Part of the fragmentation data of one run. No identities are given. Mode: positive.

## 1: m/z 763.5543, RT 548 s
large (above 40% of base peak): 184.073; 763.555
small (below 10%): 185.078; 577.522; 760.581

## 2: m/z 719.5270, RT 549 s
large (above 40% of base peak): 719.526
small (below 10%): 115.084; 351.299; 577.521; 578.530

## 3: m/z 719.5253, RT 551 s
large (above 40% of base peak): 719.528
medium (10-40%): 351.299
small (below 10%): 115.088; 223.072; 239.235; 240.102; 352.298; 369.318; 423.340; 476.316; 477.312; 577.513

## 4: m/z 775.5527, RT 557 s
large (above 40% of base peak): 775.555
small (below 10%): 184.073; 633.575; 773.518; 774.001

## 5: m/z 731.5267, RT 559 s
large (above 40% of base peak): 731.526
small (below 10%): 184.074; 729.483; 729.986

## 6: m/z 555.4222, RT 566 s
large (above 40% of base peak): 555.423
small (below 10%): 469.498

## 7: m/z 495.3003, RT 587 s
large (above 40% of base peak): 495.300
medium (10-40%): 494.567; 495.570
small (below 10%): 495.454

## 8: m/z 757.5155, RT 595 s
large (above 40% of base peak): 184.073
medium (10-40%): 757.519
small (below 10%): 185.075

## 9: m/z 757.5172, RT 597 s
large (above 40% of base peak): 184.073
medium (10-40%): 757.519

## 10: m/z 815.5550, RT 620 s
large (above 40% of base peak): 184.073; 815.563
small (below 10%): 185.076

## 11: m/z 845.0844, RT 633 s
large (above 40% of base peak): 845.083
small (below 10%): 175.135; 184.073; 215.143; 389.257; 447.291; 563.373; 621.422; 679.466; 737.511; 843.575

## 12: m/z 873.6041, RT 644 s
large (above 40% of base peak): 873.601
small (below 10%): 117.089; 157.100; 157.119; 190.901; 284.814; 447.294; 505.330; 563.376; 621.422; 679.458; 737.502; 853.594

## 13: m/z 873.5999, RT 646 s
large (above 40% of base peak): 873.604
small (below 10%): 175.135; 177.115; 186.125; 190.900; 203.053; 215.146; 447.294; 563.376; 621.419; 679.461; 737.501; 795.529

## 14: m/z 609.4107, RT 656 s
large (above 40% of base peak): 609.411
small (below 10%): 313.200; 389.252

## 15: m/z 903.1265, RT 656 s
large (above 40% of base peak): 903.123
small (below 10%): 117.091; 157.125; 190.903; 255.151; 447.298; 505.332; 506.342; 621.418; 679.464; 680.472; 737.501; 901.613

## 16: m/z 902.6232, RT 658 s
large (above 40% of base peak): 902.623
small (below 10%): 117.093; 190.903; 215.147; 244.161; 389.251; 447.292; 505.332; 563.381; 621.420; 679.455; 737.511; 795.520; 853.584

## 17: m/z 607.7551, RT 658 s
large (above 40% of base peak): 203.051; 389.247; 438.785; 447.289; 563.371; 605.415

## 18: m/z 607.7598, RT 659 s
large (above 40% of base peak): 190.899; 351.225; 409.264; 438.785; 447.290; 604.737; 605.422

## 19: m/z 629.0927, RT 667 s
large (above 40% of base peak): 629.092
small (below 10%): 331.205; 438.281; 621.421

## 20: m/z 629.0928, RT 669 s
large (above 40% of base peak): 629.093
small (below 10%): 117.090; 190.902; 380.243; 389.247; 438.788; 447.294; 496.841; 505.337; 525.351; 621.419; 626.031

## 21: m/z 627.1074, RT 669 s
large (above 40% of base peak): 624.034
medium (10-40%): 190.903; 380.243; 438.287; 447.296; 467.813; 505.337; 542.006; 563.379; 623.033; 625.029

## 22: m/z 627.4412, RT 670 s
large (above 40% of base peak): 190.899; 389.252; 438.288; 447.297; 505.331; 621.417; 624.036
medium (10-40%): 115.075; 117.093; 380.248; 409.265; 506.340; 563.377; 624.753

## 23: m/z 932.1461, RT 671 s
large (above 40% of base peak): 932.144
small (below 10%): 117.091; 175.132; 233.175; 389.252; 447.293; 505.337; 563.388; 621.418; 737.494; 795.547; 853.587; 854.585; 930.641

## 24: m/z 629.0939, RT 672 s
large (above 40% of base peak): 629.093
small (below 10%): 313.198; 371.240; 380.252; 389.251; 409.270; 409.765; 438.286; 447.291; 467.312; 467.813; 505.334; 563.380; 621.421

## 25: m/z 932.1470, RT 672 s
large (above 40% of base peak): 932.145
small (below 10%): 99.081; 117.088; 190.902; 273.186; 389.257; 447.292; 505.333; 563.378; 621.402; 679.465; 737.502; 929.172; 930.619

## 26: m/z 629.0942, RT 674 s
large (above 40% of base peak): 629.094
small (below 10%): 117.092; 190.907; 313.196; 322.203; 389.246; 409.264; 438.286; 438.783; 447.290; 466.305; 505.334; 563.380; 621.414

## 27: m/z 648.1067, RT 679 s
large (above 40% of base peak): 648.107; 648.439
medium (10-40%): 647.772
small (below 10%): 647.443; 648.365

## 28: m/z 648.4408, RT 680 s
large (above 40% of base peak): 648.441
small (below 10%): 351.230; 365.109; 447.297; 467.311; 496.328; 525.352

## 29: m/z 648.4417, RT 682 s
large (above 40% of base peak): 648.440
small (below 10%): 175.135; 351.224; 389.250; 409.269; 438.289; 447.293; 495.315; 496.833; 554.881; 563.366

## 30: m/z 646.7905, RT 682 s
large (above 40% of base peak): 117.089; 351.219; 380.249; 389.256; 409.264; 438.295; 447.290; 621.417; 643.775
medium (10-40%): 365.109

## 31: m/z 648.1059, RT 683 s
large (above 40% of base peak): 648.106
small (below 10%): 365.114; 380.250; 389.252; 409.263; 438.284; 438.796; 447.290; 467.305; 496.333; 505.336; 525.348; 563.379; 621.430

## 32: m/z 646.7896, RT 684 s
large (above 40% of base peak): 157.105; 186.121; 380.243; 389.251; 409.272; 438.286; 438.792; 447.299; 467.314; 467.808; 496.335; 563.383; 622.420; 632.933

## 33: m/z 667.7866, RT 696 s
large (above 40% of base peak): 667.788
small (below 10%): 135.004; 380.249; 389.249; 409.770; 496.325

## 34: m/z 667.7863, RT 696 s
large (above 40% of base peak): 667.789
small (below 10%): 380.251; 409.262; 447.301; 505.339; 563.376; 583.398; 621.425; 651.781

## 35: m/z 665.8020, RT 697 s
large (above 40% of base peak): 215.144; 313.200; 389.250; 409.269; 438.282; 505.333; 621.417
medium (10-40%): 447.291; 496.324; 563.365

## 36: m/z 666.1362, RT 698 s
large (above 40% of base peak): 117.092; 175.133; 409.266; 409.771; 429.285; 438.289; 447.288; 467.313; 563.381; 622.423; 651.439
medium (10-40%): 186.120; 215.150; 505.338

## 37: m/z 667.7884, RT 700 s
large (above 40% of base peak): 667.786
small (below 10%): 117.090; 157.100; 313.200; 351.223; 380.250; 389.249; 409.267; 409.770; 438.286; 447.294; 467.812; 496.328; 621.419

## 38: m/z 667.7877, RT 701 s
large (above 40% of base peak): 667.789
small (below 10%): 117.091; 380.245; 389.254; 409.265; 409.771; 438.286; 438.788; 447.295; 467.314; 496.329; 505.332; 563.374; 621.419

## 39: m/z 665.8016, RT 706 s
large (above 40% of base peak): 351.222; 371.239; 380.243; 389.250; 409.267; 438.284; 438.787; 447.290; 496.330; 505.331; 563.374; 621.419
medium (10-40%): 117.089; 467.306

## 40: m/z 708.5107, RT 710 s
large (above 40% of base peak): 495.265; 551.326; 607.392; 663.454
medium (10-40%): 496.268; 552.330; 608.394; 609.404; 664.457
small (below 10%): 439.204; 663.363; 665.459; 686.800; 706.459

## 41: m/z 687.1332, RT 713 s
large (above 40% of base peak): 687.134
medium (10-40%): 685.434
small (below 10%): 132.982; 371.231; 423.262; 438.285; 467.306; 496.332; 667.452; 667.811; 670.789; 671.122

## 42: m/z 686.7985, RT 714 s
large (above 40% of base peak): 686.798
small (below 10%): 132.987; 380.249; 409.267; 409.769; 438.293; 438.793; 447.287; 467.807; 496.837; 505.325; 533.320; 621.423; 671.121

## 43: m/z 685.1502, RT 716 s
large (above 40% of base peak): 117.092; 313.200; 389.249; 409.269; 438.287; 438.790; 447.292; 467.313; 467.811; 496.328; 496.830; 505.336; 563.379; 621.414

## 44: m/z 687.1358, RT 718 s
large (above 40% of base peak): 687.136
small (below 10%): 175.132; 380.247; 389.250; 409.269; 438.290; 447.294; 467.306; 496.321; 505.332; 563.379; 621.418; 679.459; 685.442

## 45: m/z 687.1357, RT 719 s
large (above 40% of base peak): 687.136
small (below 10%): 117.093; 389.248; 409.267; 438.290; 447.293; 467.305; 496.333; 505.339; 525.348; 559.523; 621.413; 679.459; 685.437

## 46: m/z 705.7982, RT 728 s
large (above 40% of base peak): 705.800
medium (10-40%): 686.799; 687.137; 687.470
small (below 10%): 135.002; 380.241; 663.449; 688.139; 690.468; 690.788

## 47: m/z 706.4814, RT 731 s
large (above 40% of base peak): 706.477
small (below 10%): 331.192; 481.300; 591.370; 621.422; 686.794; 687.137; 690.136; 690.475; 690.804

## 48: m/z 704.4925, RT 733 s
large (above 40% of base peak): 216.917; 438.292; 452.276; 467.310; 481.306; 525.349; 690.120; 690.465

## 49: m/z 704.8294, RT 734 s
large (above 40% of base peak): 438.290; 467.310; 525.355; 679.445
medium (10-40%): 186.124; 409.770; 447.290; 505.331; 506.340; 690.463

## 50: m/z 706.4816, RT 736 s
large (above 40% of base peak): 706.483
small (below 10%): 389.251; 409.262; 409.777; 438.287; 467.305; 467.801; 496.330; 525.352; 525.857; 554.368; 563.375; 621.416; 679.464

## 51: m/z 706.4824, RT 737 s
large (above 40% of base peak): 706.482
small (below 10%): 135.004; 244.166; 389.250; 409.264; 409.767; 438.287; 438.791; 447.296; 467.307; 505.332; 525.853; 621.428; 679.468

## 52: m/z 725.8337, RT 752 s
large (above 40% of base peak): 725.829
medium (10-40%): 706.142
small (below 10%): 438.284; 603.517; 685.436; 686.444; 706.490

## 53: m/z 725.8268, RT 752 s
large (above 40% of base peak): 725.830
medium (10-40%): 685.445
small (below 10%): 132.985; 216.920; 686.461; 706.143

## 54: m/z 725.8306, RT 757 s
large (above 40% of base peak): 725.829
small (below 10%): 99.080; 380.235; 389.252; 438.290; 438.786; 467.307; 496.337; 563.383; 685.448

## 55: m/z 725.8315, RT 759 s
large (above 40% of base peak): 725.829
small (below 10%): 117.092; 226.952; 380.249; 409.275; 438.285; 467.314; 467.810; 496.333; 497.325; 563.375; 583.398; 685.428; 686.445

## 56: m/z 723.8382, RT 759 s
large (above 40% of base peak): 135.002; 313.200; 447.306; 467.313; 685.436
medium (10-40%): 438.295; 497.329; 505.343; 525.354; 525.863; 621.423

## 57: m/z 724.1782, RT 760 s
large (above 40% of base peak): 117.090; 135.003; 158.961; 322.205; 351.225; 380.240; 409.262; 438.790; 447.294; 467.309; 496.335; 525.349; 679.471; 685.442

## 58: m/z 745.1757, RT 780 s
large (above 40% of base peak): 745.177
small (below 10%): 135.005; 270.977; 409.267; 467.310; 621.435

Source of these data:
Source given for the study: food metagenome
Instrument: maXis
Method: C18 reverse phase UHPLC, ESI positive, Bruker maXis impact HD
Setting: solid material, frozen
Extract: ethanol-water (19:1)
Material: Yeast
Food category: food_source_fungi
Project: GFOP - Food - Beverage - Data set 1
